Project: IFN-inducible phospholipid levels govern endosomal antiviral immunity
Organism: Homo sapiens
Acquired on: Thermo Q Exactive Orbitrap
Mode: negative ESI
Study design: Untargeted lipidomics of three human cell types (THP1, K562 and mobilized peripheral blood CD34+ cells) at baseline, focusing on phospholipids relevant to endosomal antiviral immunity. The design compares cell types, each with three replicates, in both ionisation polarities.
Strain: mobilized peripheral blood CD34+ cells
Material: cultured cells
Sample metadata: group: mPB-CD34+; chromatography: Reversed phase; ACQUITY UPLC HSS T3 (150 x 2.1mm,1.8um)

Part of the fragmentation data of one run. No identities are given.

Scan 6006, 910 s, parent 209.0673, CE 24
mass	Rel. Int.
59.012	40
61.987	15
76.969	47
89.925	16
91.920	29
107.925	17
110.843	14
119.962	62
127.000	50
128.034	21
143.116	17
151.952	14
160.938	18
162.934	23
164.895	32
191.057	28
207.012	16
209.066	100

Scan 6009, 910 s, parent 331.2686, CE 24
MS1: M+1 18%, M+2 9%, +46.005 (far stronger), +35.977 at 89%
mass	Rel. Int.
57.063	12
112.984	54
127.000	27
149.165	14
178.012	16
243.299	18
325.310	18
331.267	100

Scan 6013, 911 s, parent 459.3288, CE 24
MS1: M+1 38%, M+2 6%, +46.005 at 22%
mass	Rel. Int.
50.951	2
51.035	2
51.037	5
61.987	3
71.049	2
94.932	2
459.328	100

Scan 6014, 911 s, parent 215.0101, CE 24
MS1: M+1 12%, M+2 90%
mass	Rel. Int.
59.012	27
61.987	78
92.075	21
124.958	13
126.954	22
154.947	21
197.992	15
213.150	31
213.186	81
215.010	100

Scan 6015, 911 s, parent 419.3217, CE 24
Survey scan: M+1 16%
mass	Rel. Int.
54.968	48
59.013	100
143.160	60
156.165	63

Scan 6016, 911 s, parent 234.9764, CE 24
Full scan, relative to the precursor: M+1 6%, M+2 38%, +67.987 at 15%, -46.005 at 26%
mass	Rel. Int.
59.013	100
159.894	5
160.892	5
161.893	4
201.940	5
202.940	10
203.941	5
207.953	6
234.976	5

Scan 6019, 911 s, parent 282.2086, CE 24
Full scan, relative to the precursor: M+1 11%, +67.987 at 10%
mass	Rel. Int.
61.987	33
66.049	17
66.990	15
67.100	19
69.991	16
82.104	17
82.109	17
97.016	35
120.096	20
149.008	22
166.799	18
239.203	25
282.209	100

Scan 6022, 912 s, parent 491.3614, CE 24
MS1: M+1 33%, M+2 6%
mass	Rel. Int.
61.987	60
92.076	100
126.980	49
238.223	53
325.186	68

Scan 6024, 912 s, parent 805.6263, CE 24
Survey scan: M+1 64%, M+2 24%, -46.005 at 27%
mass	Rel. Int.
87.030	10
92.075	38
255.233	59
256.236	13
264.041	13
281.249	45
627.522	100
628.529	56
644.379	13
647.294	12
691.508	12
696.122	13
698.412	12
744.561	14
759.615	45
760.617	16

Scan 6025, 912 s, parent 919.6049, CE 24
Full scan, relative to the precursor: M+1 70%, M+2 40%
mass	Rel. Int.
86.949	15
92.074	21
100.933	32
115.920	91
158.975	100
200.239	18
405.438	18
741.604	59
742.607	42
905.524	18

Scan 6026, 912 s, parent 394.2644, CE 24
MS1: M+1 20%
mass	Rel. Int.
59.013	100
61.987	25
104.918	8
112.872	7
151.892	8
190.238	8
239.045	8
279.130	9
311.170	35
325.186	57
326.189	13

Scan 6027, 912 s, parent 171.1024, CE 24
mass	Rel. Int.
59.013	75
61.958	9
61.987	22
71.049	11
85.899	12
89.023	100
94.027	11
101.041	12
102.956	12
127.112	45
130.086	15
154.947	19
168.989	17
171.102	100

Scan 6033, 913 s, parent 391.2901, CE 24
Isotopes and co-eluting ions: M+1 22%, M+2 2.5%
mass	Rel. Int.
59.013	100

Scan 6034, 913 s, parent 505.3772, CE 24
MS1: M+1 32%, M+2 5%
mass	Rel. Int.
59.013	100
445.355	6
459.329	24

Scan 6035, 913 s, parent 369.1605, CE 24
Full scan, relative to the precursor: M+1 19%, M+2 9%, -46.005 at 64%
mass	Rel. Int.
61.987	91
67.044	29
67.930	28
92.075	100

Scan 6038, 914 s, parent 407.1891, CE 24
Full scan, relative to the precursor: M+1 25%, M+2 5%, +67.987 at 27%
mass	Rel. Int.
87.917	30
92.073	100
164.047	39
203.820	34
320.786	40
339.199	85
340.205	45

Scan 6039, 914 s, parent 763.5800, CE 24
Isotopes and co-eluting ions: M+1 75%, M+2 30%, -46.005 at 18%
mass	Rel. Int.
61.987	72
66.962	38
96.910	32
99.927	35
274.052	40
466.332	39
627.520	100

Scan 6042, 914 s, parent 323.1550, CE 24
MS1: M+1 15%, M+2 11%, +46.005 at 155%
mass	Rel. Int.
54.084	14
131.054	18
191.057	28
255.234	40
323.154	100

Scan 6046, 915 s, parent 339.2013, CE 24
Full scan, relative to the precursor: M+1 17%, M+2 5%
mass	Rel. Int.
61.987	8
255.234	5
336.902	4
339.201	100

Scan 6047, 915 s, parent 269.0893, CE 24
mass	Rel. Int.
59.013	100
92.075	13
147.876	10
184.938	28
209.066	13
236.871	16
237.872	16
267.236	17

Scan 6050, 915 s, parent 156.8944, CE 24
mass	Rel. Int.
59.013	13
89.023	44
98.938	33
100.932	9
113.925	100
115.920	26
156.894	50

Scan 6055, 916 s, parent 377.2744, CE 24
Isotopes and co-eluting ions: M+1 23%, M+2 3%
mass	Rel. Int.
83.966	28
92.074	100
101.076	25
158.975	31
188.087	30
195.021	31

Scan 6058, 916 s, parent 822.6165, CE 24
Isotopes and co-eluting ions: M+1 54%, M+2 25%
mass	Rel. Int.
61.987	100
98.961	8
467.990	11
588.264	10
628.527	11

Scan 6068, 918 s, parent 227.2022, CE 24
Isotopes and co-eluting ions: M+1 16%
mass	Rel. Int.
59.013	34
61.987	14
92.073	9
100.932	10
115.920	31
158.975	14
216.239	5
227.202	100

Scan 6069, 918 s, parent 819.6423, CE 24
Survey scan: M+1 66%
mass	Rel. Int.
116.017	16
255.232	37
281.250	59
289.790	19
539.476	24
553.535	20
571.980	20
627.525	100
628.524	49
759.610	58

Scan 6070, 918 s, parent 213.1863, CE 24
mass	Rel. Int.
59.012	44
61.987	68
69.889	9
124.958	43
153.913	10
168.989	18
197.994	12
213.186	100

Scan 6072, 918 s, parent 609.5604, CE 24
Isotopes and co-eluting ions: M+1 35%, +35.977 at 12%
mass	Rel. Int.
52.047	68
67.036	77
159.085	77
174.146	82
262.045	91
404.319	95
445.993	91
528.722	91
544.497	100
569.686	98

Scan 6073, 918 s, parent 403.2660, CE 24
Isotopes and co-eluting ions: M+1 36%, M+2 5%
mass	Rel. Int.
61.984	16
61.987	100
92.072	22
92.077	35
171.027	22
269.034	23
270.037	19
383.905	17
403.266	48

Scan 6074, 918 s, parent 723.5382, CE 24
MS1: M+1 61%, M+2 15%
mass	Rel. Int.
97.052	12
100.932	41
115.920	90
158.975	100
561.796	17
606.623	14
687.185	17

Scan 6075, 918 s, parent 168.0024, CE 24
mass	Rel. Int.
59.013	97
61.987	77
68.994	14
83.024	100
90.923	12
99.924	17
124.957	25

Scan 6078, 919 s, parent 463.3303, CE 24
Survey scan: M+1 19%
mass	Rel. Int.
59.012	100
127.000	31
149.158	27
202.987	33
217.003	54

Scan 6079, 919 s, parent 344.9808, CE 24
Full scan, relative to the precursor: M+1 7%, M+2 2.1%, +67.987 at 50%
mass	Rel. Int.
78.011	5
89.009	6
92.073	8
112.984	100
127.000	88
141.016	11
149.886	6
163.952	10
194.928	11
194.988	7
202.987	7
260.874	11
262.917	10

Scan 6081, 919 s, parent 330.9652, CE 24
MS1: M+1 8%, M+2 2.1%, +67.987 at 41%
mass	Rel. Int.
92.073	24
112.984	100
127.001	34
149.096	22
173.195	19
208.950	30

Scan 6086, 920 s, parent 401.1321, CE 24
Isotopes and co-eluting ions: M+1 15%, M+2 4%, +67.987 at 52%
mass	Rel. Int.
53.946	41
59.013	100
63.965	43
83.004	50
141.016	61
144.962	57
170.970	57
234.976	57
235.975	70

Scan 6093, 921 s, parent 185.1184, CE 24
mass	Rel. Int.
59.012	37
135.944	23
140.900	28
141.091	25
156.894	53
162.930	24
164.986	23
182.860	100
183.102	28
183.139	16
185.118	100

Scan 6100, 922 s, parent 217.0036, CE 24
mass	Rel. Int.
59.013	26
59.015	5
96.959	100
110.002	4
116.927	20
142.898	7
143.898	6
155.886	6
156.894	9
156.943	6
157.884	6
174.992	16
182.859	63
184.859	52
199.851	21
200.852	6
215.009	28
217.003	7

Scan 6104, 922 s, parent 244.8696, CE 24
mass	Rel. Int.
224.863	7
242.873	100
244.869	22

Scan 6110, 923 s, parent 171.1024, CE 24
mass	Rel. Int.
59.012	11
79.058	10
83.024	18
89.023	9
99.925	31
108.014	10
126.055	22
127.075	21
127.112	32
154.946	24
171.102	100

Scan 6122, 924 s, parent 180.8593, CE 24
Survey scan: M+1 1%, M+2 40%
mass	Rel. Int.
59.012	2
61.987	2
78.958	2
93.033	1
96.959	2
96.968	12
137.024	2
158.938	7
160.934	3
161.885	5
162.893	4
163.888	3
178.858	32
178.888	4
178.945	4
180.859	100

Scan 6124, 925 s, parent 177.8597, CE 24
mass	Rel. Int.
50.924	2
59.012	5
78.958	8
96.968	32
118.941	3
143.888	3
145.890	2
156.943	14
157.942	2
158.886	4
158.938	19
159.884	7
159.895	4
160.893	4
161.885	9
162.893	16
171.220	2
177.860	100

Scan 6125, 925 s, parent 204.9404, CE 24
mass	Rel. Int.
158.885	6
159.884	6
160.892	34
161.893	32
162.893	100
202.904	5
202.939	7
204.940	24

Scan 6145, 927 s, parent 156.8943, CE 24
mass	Rel. Int.
59.013	7
78.958	7
96.968	1
97.930	1
99.925	1
113.096	2
113.925	2
139.892	1
154.946	1
156.894	100

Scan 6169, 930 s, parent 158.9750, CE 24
mass	Rel. Int.
59.013	14
99.925	10
100.932	26
101.933	4
113.096	5
114.948	9
115.920	78
116.920	10
116.927	38
156.894	100
157.087	9
157.123	21

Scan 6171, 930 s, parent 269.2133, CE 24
mass	Rel. Int.
59.013	4
234.873	5
236.870	53
237.871	100
238.870	42
269.213	7

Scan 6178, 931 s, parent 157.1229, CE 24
mass	Rel. Int.
57.033	6
59.013	50
66.098	5
78.958	28
80.034	6
81.066	6
96.968	10
97.065	6
98.938	9
99.924	7
100.932	13
113.096	11
113.925	11
114.948	6
115.920	46
116.927	28
147.094	6
157.123	100

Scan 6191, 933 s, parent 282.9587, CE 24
mass	Rel. Int.
50.066	8
63.060	11
78.958	23
96.029	9
145.818	9
181.998	10
200.955	87
281.250	100

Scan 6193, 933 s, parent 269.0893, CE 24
mass	Rel. Int.
59.013	10
234.873	22
236.870	52
237.872	100
238.870	15

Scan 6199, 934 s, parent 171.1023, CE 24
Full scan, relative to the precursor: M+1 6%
mass	Rel. Int.
57.015	6
59.013	8
71.996	7
83.024	7
92.074	10
94.975	8
127.076	10
127.112	37
155.886	13
169.087	13
171.102	100

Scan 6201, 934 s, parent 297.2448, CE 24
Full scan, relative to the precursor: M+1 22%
mass	Rel. Int.
56.895	16
92.073	27
131.871	17
297.246	100

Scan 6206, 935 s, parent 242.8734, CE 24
mass	Rel. Int.
222.861	8
224.864	5
240.871	100
241.181	5
241.218	31
242.873	91

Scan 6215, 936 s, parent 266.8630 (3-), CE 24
mass	Rel. Int.
166.975	20
234.872	100
235.872	4

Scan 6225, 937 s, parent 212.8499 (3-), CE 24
mass	Rel. Int.
178.858	31
179.859	34
180.859	100
181.857	10
212.849	7

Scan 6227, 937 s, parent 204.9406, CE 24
mass	Rel. Int.
59.012	5
160.892	33
161.894	31
162.893	100
202.903	6
204.940	16

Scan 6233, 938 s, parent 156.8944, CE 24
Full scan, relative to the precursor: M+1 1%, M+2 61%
mass	Rel. Int.
59.013	17
78.958	6
96.968	3
111.080	2
113.096	4
113.925	3
139.076	2
156.894	100

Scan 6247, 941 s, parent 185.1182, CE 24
mass	Rel. Int.
59.058	15
96.968	20
140.899	83
141.091	16
141.128	18
142.897	21
156.894	93
165.094	17
182.859	52
185.118	100

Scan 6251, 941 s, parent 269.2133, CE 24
mass	Rel. Int.
59.013	33
135.864	4
186.940	5
219.861	5
234.870	5
236.870	68
237.871	100
238.870	52
267.234	7
269.213	23

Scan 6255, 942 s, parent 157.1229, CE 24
mass	Rel. Int.
57.033	4
59.013	24
61.987	5
70.007	4
72.992	5
78.958	10
92.073	5
96.968	7
98.938	5
100.932	12
112.971	5
113.096	8
113.925	11
115.920	46
116.927	15
134.822	4
139.076	7
157.123	100

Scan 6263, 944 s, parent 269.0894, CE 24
mass	Rel. Int.
59.013	57
65.940	4
72.042	5
82.996	6
186.939	7
234.873	18
236.871	53
237.872	100
238.870	23
267.234	15

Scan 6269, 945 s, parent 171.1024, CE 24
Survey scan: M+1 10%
mass	Rel. Int.
83.049	7
103.955	7
125.096	8
127.076	7
127.112	26
151.831	7
171.102	100

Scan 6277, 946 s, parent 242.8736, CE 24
mass	Rel. Int.
224.860	7
240.871	82
241.181	24
241.218	100
242.873	72

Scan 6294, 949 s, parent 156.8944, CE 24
mass	Rel. Int.
51.003	4
59.013	29
78.958	6
96.969	8
111.081	4
113.096	11
113.925	5
139.075	5
156.894	100

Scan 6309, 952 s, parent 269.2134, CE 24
mass	Rel. Int.
59.013	100
60.085	8
138.918	9
186.938	11
190.109	9
209.067	10
236.871	33
237.871	81
238.870	30
267.233	13
269.213	76

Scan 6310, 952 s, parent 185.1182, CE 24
mass	Rel. Int.
78.958	17
96.969	15
111.976	11
136.974	11
140.899	28
141.091	14
156.894	35
162.929	12
182.859	37
185.118	100
